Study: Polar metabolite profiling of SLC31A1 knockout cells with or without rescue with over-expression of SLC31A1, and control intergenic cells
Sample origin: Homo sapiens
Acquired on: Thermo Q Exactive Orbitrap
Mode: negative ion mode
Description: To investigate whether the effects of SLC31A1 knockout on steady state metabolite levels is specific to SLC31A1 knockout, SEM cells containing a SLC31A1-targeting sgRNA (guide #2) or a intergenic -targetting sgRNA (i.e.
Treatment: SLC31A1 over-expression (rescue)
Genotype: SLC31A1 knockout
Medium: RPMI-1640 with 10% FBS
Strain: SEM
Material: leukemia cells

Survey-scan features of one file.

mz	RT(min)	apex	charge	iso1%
232.925	0.06	7.7e5	-	-
213.982	0.08	2.9e5	-	-
107.036	0.11	1.1e6	-	-
148.052	0.11	5.4e5	-	-
121.052	0.11	4.9e5	-	-
81.046	0.11	3.3e5	-	-
124.052	0.11	3.1e5	-	-
131.036	0.11	2.6e5	-	-
132.929	0.11	2.5e5	-	-
114.936	0.13	1.2e6	-	-
116.934	0.13	5.1e5	-	-
91.030	0.13	4.9e5	-	-
105.936	0.20	3.9e5	-	-
107.036	0.23	1.2e6	-	-
132.057	0.23	9.6e5	-	-
145.052	0.23	5.5e5	-	-
121.052	0.23	5.2e5	-	-
171.068	0.23	5.0e5	-	-
163.063	0.23	4.5e5	-	-
232.925	0.23	4.1e5	-	-
157.052	0.23	3.7e5	-	-
159.068	0.23	3.3e5	-	-
131.036	0.23	3.2e5	-	-
175.062	0.23	3.2e5	-	-
189.078	0.23	2.8e5	-	-
107.036	0.35	1.7e6	-	-
132.057	0.35	1.6e6	-	-
109.041	0.35	9.3e5	-	-
171.068	0.35	8.8e5	-	-
121.052	0.35	7.4e5	-	-
232.925	0.35	7.4e5	-	-
148.052	0.35	7.4e5	-	-
145.052	0.35	7.3e5	-	-
163.063	0.35	7.1e5	-	-
133.052	0.35	5.9e5	-	-
157.052	0.35	5.7e5	-	-
131.036	0.35	5.5e5	-	-
130.041	0.35	5.0e5	-	-
159.068	0.35	4.8e5	-	-
136.052	0.35	4.6e5	-	-
